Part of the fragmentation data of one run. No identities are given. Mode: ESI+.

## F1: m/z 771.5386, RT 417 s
397.2710	999
398.2766	271
357.2825	52
449.2568	31
399.2737	30

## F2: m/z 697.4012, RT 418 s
449.2581	999
639.4101	590
413.2314	263
431.2445	262
524.4928	209
447.2167	193
123.0385	173
193.0020	161
209.0934	150
640.4081	150
301.1235	134
321.1301	133
611.3044	133
450.2652	123

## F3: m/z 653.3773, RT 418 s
595.3810	999
596.3884	392
449.2547	203
147.1087	192
413.2326	187
389.1787	184
567.2726	165
223.0301	164
184.0767	160
120.0836	154
137.0573	135
595.2996	132
193.1166	129
597.4071	123

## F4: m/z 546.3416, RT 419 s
487.2785	999
104.1054	307
488.2835	277
341.3054	214
146.9805	177
342.3068	76
506.3592	48
184.0732	40
86.0946	38
489.2880	36
216.9779	33
105.1102	33
443.2574	30
487.1743	30

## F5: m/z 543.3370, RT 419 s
487.2791	999
104.1053	499
341.3059	234
146.9804	199
506.3577	127
184.0703	75
216.9815	60
477.2321	53
240.0983	42
506.2872	42
488.2852	42
507.3554	40
105.1090	39
86.0945	35

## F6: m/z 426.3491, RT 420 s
324.3273	999
85.0250	370
144.0992	309
325.3326	176
367.2873	146
184.0699	133
265.2495	126
309.2736	121
149.0892	120
109.0990	119
145.1048	116
143.0868	111
189.1252	89
175.1049	83

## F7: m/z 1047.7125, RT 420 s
524.3712	999
525.3738	297
184.0733	234
104.1054	101
526.3792	49
506.3601	48
546.3538	22

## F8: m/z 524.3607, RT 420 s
184.0725	999
104.1053	155
185.0760	54
124.9984	50
341.3042	36
506.3600	35
258.1102	24

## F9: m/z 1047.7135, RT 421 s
524.3699	999
525.3753	244
184.0723	227
104.1060	103
506.3608	54
526.3760	50

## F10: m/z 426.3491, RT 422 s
426.3548	999
85.0272	841
144.1006	344
324.3281	142
367.2826	124
86.0323	100
149.0976	78
265.2551	73
269.1729	68
109.1009	67
121.0992	58
368.2853	54
283.1877	52
297.2105	52

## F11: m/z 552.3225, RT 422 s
184.0718	999
104.1057	196
506.3568	164
524.3728	160
258.0012	83
314.0303	76
282.0031	73
240.0994	71
124.9981	68
522.2577	65
256.0023	50
254.9529	49
540.2735	47
341.3027	46

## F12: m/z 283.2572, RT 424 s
107.0835	999
135.1141	798
93.0686	599
121.1001	597
109.1003	476
97.0632	455
95.0835	451
149.1311	435
111.0783	333
97.0994	222
125.0950	207
139.1104	204
163.1456	175
91.0517	169

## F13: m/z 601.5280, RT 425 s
265.2519	999
247.2414	745
283.2625	624
149.1316	206
266.2553	192
163.1472	180
135.1153	177
177.1627	175
153.1264	168
181.1577	165
139.1105	155
195.1733	154
167.1421	150
248.2452	150

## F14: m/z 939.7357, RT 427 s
639.4865	999
357.2303	439
640.4901	366
375.2415	143
339.2200	129
358.2348	79
641.4919	78
376.2462	24
340.2243	22

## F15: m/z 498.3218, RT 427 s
335.2548	999
481.3292	282
336.2581	212
480.3210	132
317.2448	91
184.0733	88
482.3281	56
339.2201	33
166.0957	31
195.0943	29
197.0768	27
410.3026	25
123.0398	24
185.0757	24

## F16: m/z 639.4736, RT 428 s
357.2303	999
339.2213	723
375.2420	289
358.2356	195
340.2227	133
321.2080	111
376.2459	56
380.2439	33
359.2346	30
341.2252	23
339.1501	21

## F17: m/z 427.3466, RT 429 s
165.0901	999
339.2217	274
205.1234	180
166.0938	135
357.2295	131
321.2078	71
109.1003	65
340.2261	63
137.0927	48
358.2316	43
85.0276	32
177.0897	32
206.1266	30
191.1044	25

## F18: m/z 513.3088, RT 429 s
341.3051	999
155.0105	247
342.3072	173
95.0832	105
173.0193	98
339.2256	98
98.9842	91
343.3049	79
283.2646	62
337.1813	62
256.2560	61
189.9814	52
340.1811	50
247.0579	50

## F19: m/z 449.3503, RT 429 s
151.0747	999
191.1063	306
152.0782	122
205.1222	120
192.1105	106
177.0899	93
123.0763	64
206.1268	58
190.0939	48
165.0857	39
355.2105	33
159.0804	32
339.2882	31
447.1646	30

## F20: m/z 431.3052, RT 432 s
271.2045	999
161.1314	345
177.0899	200
253.1937	174
413.3019	159
272.2102	124
151.0739	89
289.2179	80
254.1991	68
414.3058	65
147.1170	64
113.0604	62
184.0711	62
197.1325	59

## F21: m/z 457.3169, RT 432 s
165.0879	999
321.2803	308
339.2175	287
165.0653	139
135.1186	138
217.1293	130
166.0923	119
145.1064	104
161.1320	93
375.2533	83
95.0807	80
144.1015	80
271.2041	80
455.3019	78

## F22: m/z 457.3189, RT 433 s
165.0895	999
321.2728	289
339.2204	270
357.2385	154
163.1462	141
217.1610	128
357.1754	120
120.0720	110
137.0547	97
155.0872	97
265.1114	97
195.0699	94
327.1950	94
179.0723	93

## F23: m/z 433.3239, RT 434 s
161.1313	999
289.2163	757
177.0910	490
271.2070	248
290.2176	244
253.1934	237
175.0744	147
162.1343	128
147.1138	101
272.2124	81
150.0637	76
199.1440	70
133.1007	70
189.0049	68

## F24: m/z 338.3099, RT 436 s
268.2989	999
269.3026	267
254.2776	82
250.1164	36
151.0787	32
296.2891	31
145.1021	30
155.9859	30
168.9811	30

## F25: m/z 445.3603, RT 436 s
165.0907	999
166.0956	138
137.0970	107
149.0960	40
205.1232	38
191.1010	33
184.0047	25
109.1015	21
230.1180	21
313.2874	20

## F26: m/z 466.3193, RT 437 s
294.3148	999
312.3251	294
295.3184	280
165.0908	106
155.0075	72
313.3260	66
463.3002	64
448.3191	56
296.3229	38
466.3252	37
392.2910	37
464.3104	33
98.9813	29
84.0765	21

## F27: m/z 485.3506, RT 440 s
321.2737	999
445.2727	325
131.0848	251
322.2673	221
294.3197	193
174.9046	166
227.1058	162
106.0797	160
283.2653	156

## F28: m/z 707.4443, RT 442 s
184.0714	999
649.4497	418
650.4489	328
485.3621	257

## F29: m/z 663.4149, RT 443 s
605.4205	999
622.0341	746
606.4242	551
605.3778	410
184.0692	402
494.4938	394
226.9448	348

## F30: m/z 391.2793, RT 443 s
137.0589	999
177.0905	644
165.0909	226
191.1053	198
178.0901	94
163.0744	85
149.0926	81
138.0630	80
164.0764	78
109.0602	76
107.0838	48
151.0740	40
137.0965	39
110.0685	36

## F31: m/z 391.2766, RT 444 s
137.0585	999
177.0908	841
191.1075	191
165.0911	177
163.0755	154
205.1273	116
178.0966	111
109.0633	83
149.0964	68
138.0631	68
151.0766	60
131.0851	52
192.1097	52
121.0603	44

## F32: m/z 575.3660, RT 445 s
517.3727	999
518.3661	484
215.0591	272
135.1170	241
363.1692	238
572.0361	238
272.1792	209

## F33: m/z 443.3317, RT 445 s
165.0893	999
205.1192	148
166.0900	115
123.1161	102
443.3279	101
149.0978	85
107.0852	84
191.1087	81
137.0938	79
147.1147	72
135.1167	68
177.0829	67
119.0799	63
95.0837	59

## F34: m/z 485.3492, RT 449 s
321.2765	999
322.2778	294
483.3387	32
323.2794	27
186.0691	27
355.2151	26
187.0723	21
321.2120	20

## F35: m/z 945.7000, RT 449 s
484.3508	999
485.3597	448
486.3630	108
483.3412	41
343.2256	32
321.2752	23
344.2260	23
322.2426	20

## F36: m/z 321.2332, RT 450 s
219.1231	999
137.1317	905
153.0588	831
181.0936	821
262.1095	719
113.0542	710
165.0107	700
209.1167	700
278.0841	691
216.9272	681
274.0424	681
187.0631	663
282.1812	663

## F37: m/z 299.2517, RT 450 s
109.0994	999
141.1259	794
95.0844	757
107.0833	692
123.1156	658
81.0693	580
133.1007	561
147.1139	402
119.0839	383
105.0676	370
161.1323	346
135.1160	278
91.0522	277
169.1556	263

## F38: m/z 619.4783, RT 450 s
321.2393	999
322.2427	196
540.0065	52
477.9897	21

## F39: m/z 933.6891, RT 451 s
635.4551	999
636.4587	371
355.2150	297
373.2255	115
637.4617	75
337.2042	73
356.2181	53
374.2294	22

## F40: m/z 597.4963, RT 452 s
299.2572	999
141.1263	319
253.2524	222
281.2470	220
300.2610	204
245.2253	161
263.2363	160
123.1156	80
111.1153	61
235.2423	56
179.1410	46
97.1001	41
161.1305	39
282.2513	39

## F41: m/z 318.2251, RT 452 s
123.1148	999
147.1166	777
95.0849	746
217.1099	559
189.0822	478
165.0909	450
110.1033	355
201.1110	336
219.1216	331
207.1019	305
187.0570	301
217.0820	284
220.1344	284
231.0919	279

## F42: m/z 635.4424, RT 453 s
355.2148	999
373.2260	432
356.2191	227
337.2038	169
374.2301	65
338.2074	44
378.2307	41
321.2414	35
357.2171	30
337.1514	22

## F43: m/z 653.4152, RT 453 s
371.1877	999
373.1872	743
215.0557	362
372.1881	256
271.0831	208
353.1758	208
375.1828	176
289.0901	160
355.1786	118
391.1992	111
299.1140	110
374.1906	108
217.0502	92
273.0812	92

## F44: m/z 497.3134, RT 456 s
155.0090	999
98.9812	394
184.0755	351
173.0242	168
229.0508	150
165.0907	106
355.2167	101
311.1898	69
337.1996	61
371.1913	58
123.1166	54
355.1174	54
111.0992	51
149.1391	51

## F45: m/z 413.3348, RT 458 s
177.0893	999
311.1884	199
178.0943	195
373.2231	191
149.1329	139
151.0726	118
162.0677	108
329.1979	107
165.0862	106
203.1014	92
191.1025	86
205.1219	85
131.0851	83
172.9522	83

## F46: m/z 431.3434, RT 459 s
151.0734	999
203.1064	314
191.1058	217
165.0912	198
177.0907	195
152.0755	188
355.2059	104
173.1002	93
284.0974	86
189.0789	84
163.0768	81
161.1327	80
174.0687	73
204.1060	66

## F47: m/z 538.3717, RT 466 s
184.0734	999
283.2615	214
104.1045	106
185.0787	102
538.3788	92
340.3304	89
124.9984	85
317.2021	68
284.2775	58
340.2853	58
127.0788	57
105.0771	53
197.0500	52
107.9674	51

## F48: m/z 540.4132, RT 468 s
340.3204	999
283.2625	403
341.3203	235
102.0919	222
184.0739	109
256.2625	103
300.2889	101
284.2673	98
311.2934	94
123.1168	85
223.0636	72
128.1020	69
145.0115	52
85.0696	48

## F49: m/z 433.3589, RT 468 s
151.0747	999
191.1070	138
152.0766	105
137.0579	103
205.1230	59
189.0999	47
203.1043	41
177.0894	35
165.0875	32
123.0812	31
359.2761	30
135.1183	29
333.1685	26
159.1136	25

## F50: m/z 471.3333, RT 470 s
321.2765	999
165.0884	469
161.0115	316
213.0932	316
151.0697	313
172.9734	302
451.3687	294
177.1706	291
212.9478	280

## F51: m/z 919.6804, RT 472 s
471.3434	999
472.3482	283
470.3358	253
469.3271	36
473.3460	33
321.2752	24

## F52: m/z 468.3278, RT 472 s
151.0732	999
321.2769	365
221.1162	229
177.0882	189
431.3519	162
152.0749	159
213.0847	147
191.1058	123
217.1204	119
205.1187	111
259.0560	100
139.1145	92
193.1004	90
179.0719	75

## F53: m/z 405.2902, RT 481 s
151.0744	999
191.1066	124
152.0789	110
205.1232	73
177.0903	71
123.0808	63
192.1090	24
189.0912	22

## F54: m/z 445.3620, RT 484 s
165.0901	999
166.0940	158
149.0946	126
329.1965	123
191.1805	116
109.0987	109
151.0787	104
443.3451	104
107.0857	82
205.1409	68
311.1879	67
176.1504	60
177.0860	56
121.0657	55

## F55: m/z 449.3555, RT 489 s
151.0738	999
191.1056	643
177.0903	483
205.1219	311
165.0912	298
217.1225	109
152.0813	108
189.0926	104
164.0812	74
135.0784	73
95.0860	67
166.0931	64
203.1079	60
192.1092	57

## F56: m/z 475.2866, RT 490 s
251.0464	999
307.1070	692
363.1724	573
308.1137	173
364.1761	122
473.3235	65
252.0493	63
339.2515	61
91.0570	54
107.0777	54
472.3477	52
302.8505	50

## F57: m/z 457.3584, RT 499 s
203.1797	999
191.1809	688
109.1015	184
189.1655	177
121.1002	170
135.1150	163
119.0860	148
163.1454	147
147.1156	127
161.1290	126
192.1768	123
249.1859	114
231.2104	108
133.1000	103

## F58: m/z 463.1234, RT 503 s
225.0425	999
299.0603	989
223.0637	553
165.0918	293
300.0600	231
285.0118	210
227.0381	196
281.0511	179
207.0316	166
203.1051	160
226.0434	140
283.0386	124
224.0640	113
301.0587	91

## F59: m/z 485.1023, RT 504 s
227.0376	999
301.0609	650
225.0466	320
224.0683	289
321.2797	275
133.9736	272
223.0987	246
311.3011	237
287.0082	227
143.0851	217
226.0381	217
290.0272	208
181.0823	196
483.3182	194

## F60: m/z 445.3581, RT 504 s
165.0901	999
203.1071	195
166.0919	109
177.0905	81
137.0949	74
189.0903	64
191.1086	39
149.0928	34
151.0741	33
175.1112	32
217.1185	30
427.3545	27
204.1094	26
205.1200	24

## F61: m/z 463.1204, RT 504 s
225.0421	999
299.0616	835
223.0626	462
226.0425	254
300.0619	228
165.0907	182
301.0603	152
281.0505	148
285.0083	147
203.1048	135
283.0291	123
207.0326	101
224.0634	100
267.0020	73

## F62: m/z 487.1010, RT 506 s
485.3604	999
485.1075	447
321.2651	41
485.2848	39
341.2194	37
207.1585	37
194.9775	34

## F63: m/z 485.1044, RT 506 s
485.1107	999
299.0619	222
321.2741	187
165.0922	151
225.0445	135
302.0552	99
322.2821	95
223.0640	85
227.0494	75

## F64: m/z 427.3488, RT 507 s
165.0897	999
203.1071	977
189.0899	310
191.1063	238
149.0944	210
217.1154	147
177.0874	142
151.0720	132
137.0932	118
231.1387	113
204.1106	113
205.1214	107
166.0921	106
178.0897	85

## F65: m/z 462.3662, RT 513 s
205.1219	999
165.0896	572
166.0946	163
206.1237	147
203.1054	115
225.0466	104
444.3571	99
299.0634	98
164.0840	72
190.0901	66
204.1140	57
178.0972	48
226.0463	48
182.0867	43

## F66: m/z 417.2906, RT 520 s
165.0902	999
177.0910	143
205.1212	142
191.1053	106
137.0935	88
164.0835	86
149.0952	85
203.1059	76
166.0948	75
175.1132	59
189.0919	48
219.1367	36
399.2878	32
400.2932	31

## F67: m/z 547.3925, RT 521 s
311.1884	999
329.1989	421
293.1756	194
312.1931	148
330.2023	68
294.1819	40
313.1921	25

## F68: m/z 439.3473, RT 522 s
203.1789	999
189.1629	455
191.1786	433
135.1143	183
201.1632	167
149.1331	160
204.1806	156
147.1162	155
121.0993	147
205.1948	130
161.1311	125
119.0849	112
133.1010	110
192.1826	103

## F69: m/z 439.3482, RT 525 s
203.1796	999
191.1799	480
189.1618	458
149.1311	316
205.1953	288
109.0997	257
201.1629	215
135.1144	205
121.1009	204
175.1475	184
107.0835	171
161.1322	166
133.0996	157
163.1483	157

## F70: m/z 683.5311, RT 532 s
353.2653	999
354.2688	198
508.5084	138
509.5111	87
354.2130	41
291.1172	38
355.2668	36
209.0711	29
455.2100	21

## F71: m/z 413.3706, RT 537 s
189.1259	999
149.0947	827
175.1106	125
150.0998	95
174.1032	92
190.1269	90
203.1406	85
119.0823	65
331.2182	45
413.3743	44
209.0762	43
161.1375	39
411.3000	35
135.1178	33

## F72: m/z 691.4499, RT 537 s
184.0717	999
602.0269	83
313.2737	66
634.4435	65
477.9907	58
365.1754	57
633.4578	53

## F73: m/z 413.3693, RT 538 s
149.0949	999
189.1269	640
175.1113	111
150.0977	91
203.1423	88
174.1025	75
190.1295	65
121.0990	55
119.0851	35

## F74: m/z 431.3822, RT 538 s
149.0951	999
189.1270	393
150.0979	111
175.1116	81
190.1290	73
203.1423	46
151.1016	42
413.3867	24
121.1008	22
125.0583	21

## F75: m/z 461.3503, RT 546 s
165.0895	999
205.1224	242
149.0935	161
444.3566	154
163.1123	112
109.0997	103
164.0799	92
177.0963	91
191.1083	67
137.0933	63
426.3497	59
162.0244	59
189.0918	59
166.0927	54

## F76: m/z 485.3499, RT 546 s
321.2736	999
485.3565	899
322.2831	200
483.3366	76
95.0844	55
177.9761	52

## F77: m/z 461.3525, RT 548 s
165.0903	999
205.1211	198
191.1053	119
444.3629	99
177.0911	97
166.0926	92
164.0814	90
149.0975	57
123.1156	56
137.0922	53
206.1212	52
426.3480	45
95.0875	39
219.1352	38

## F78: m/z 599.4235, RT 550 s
337.2053	999
319.1936	276
338.2057	172
320.1983	98
355.2136	75
339.2094	31
157.0973	21

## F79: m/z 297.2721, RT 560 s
121.0998	999
135.1159	914
107.0841	764
95.0830	636
93.0698	593
149.1323	530
109.0990	529
97.0629	471
111.0803	323
163.1458	232
265.2551	229
125.0938	225
247.2387	194
139.1107	167

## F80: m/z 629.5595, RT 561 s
297.2776	999
265.2516	991
247.2412	920
135.1150	212
248.2480	202
298.2796	178
149.1306	173
191.1777	144
109.0988	141
266.2554	127
139.1104	110
121.0982	109
337.2025	107
177.1636	106

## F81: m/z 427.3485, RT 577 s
165.0899	999
205.1223	192
191.1054	162
177.0897	144
203.1045	125
166.0949	118
149.0954	114
219.1369	99
175.1110	87
137.0949	83
187.1123	63
177.1248	61
203.1390	51
163.1123	49

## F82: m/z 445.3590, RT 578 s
165.0900	999
205.1214	345
149.0954	340
191.1064	183
177.0888	150
166.0931	125
203.1074	94
163.1113	86
427.3592	85
189.0888	81
189.1283	80
175.1089	71
231.1391	59
219.1173	49

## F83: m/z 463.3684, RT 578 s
165.0903	999
205.1218	268
191.1060	190
149.0941	147
203.1057	132
177.0900	120
166.0940	117
427.3581	112
231.1373	92
219.1376	76
163.1112	70
175.1102	66
203.1420	65
189.0908	59

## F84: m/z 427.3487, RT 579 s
165.0902	999
205.1218	187
191.1051	162
177.0901	158
149.0953	116
166.0927	94
203.1070	88
163.1106	84
137.0948	78
189.0893	71
219.1369	54
201.1255	44
175.1104	40
135.0773	34

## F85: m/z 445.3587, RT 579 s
165.0901	999
205.1211	236
191.1058	199
177.0894	178
166.0937	170
149.0955	165
203.1068	146
163.1106	109
231.1380	80
189.1263	75
189.0923	64
203.1413	64
187.1107	61
219.1384	61

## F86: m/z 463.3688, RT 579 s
165.0901	999
205.1218	280
177.0902	164
191.1054	147
203.1059	147
149.0952	128
427.3568	119
166.0932	102
219.1371	97
163.1105	94
231.1364	74
175.1109	60
189.0892	51
203.1431	48

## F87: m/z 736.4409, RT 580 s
308.0910	999
179.0472	693
165.0892	574
233.0599	349
162.0199	215
309.0931	176
184.0732	120
291.0635	52
166.0947	48
485.3596	41
180.0538	38
428.3582	36
429.3720	36
310.0972	36

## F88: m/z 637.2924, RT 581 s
581.2421	999
393.0872	513
337.0233	475
525.1816	437
582.2469	257
637.2971	188
526.1725	162
147.1163	151
394.0879	112
239.0468	82
469.1153	73
338.0279	52
393.0354	51
583.2587	50

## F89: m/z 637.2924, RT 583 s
581.2417	999
525.1797	505
393.0854	457
337.0227	446
582.2465	364
526.1818	147
469.1173	136
394.0894	104
147.1161	92
338.0276	71
583.2485	65
239.0471	54
295.1108	50
335.2612	34

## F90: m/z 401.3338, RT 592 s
137.0583	999
177.0896	312
191.1046	128
163.0737	126
138.0607	92
109.0636	75
178.0951	47
117.9584	42
115.9610	40
247.9313	38
121.0606	38
151.0726	31
148.9612	30
149.0953	28

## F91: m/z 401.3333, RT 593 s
137.0585	999
177.0901	341
163.0742	130
191.1063	113
138.0631	98
109.0634	46
151.0747	33
178.0941	32
149.0950	23
121.0647	22
192.1105	21

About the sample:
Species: Homo sapiens and Solanum lycopersicum mixture
Instrument: maXis
Preparation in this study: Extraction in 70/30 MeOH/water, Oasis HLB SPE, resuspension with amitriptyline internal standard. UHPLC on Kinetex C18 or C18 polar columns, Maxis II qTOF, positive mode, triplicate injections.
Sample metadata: serum percent: 75; extract: 70/30 methanol/water, SPE Oasis HLB; material: mixture of human serum (NIST SRM 1950), human fecal extracts and tomato seedling extract
Study: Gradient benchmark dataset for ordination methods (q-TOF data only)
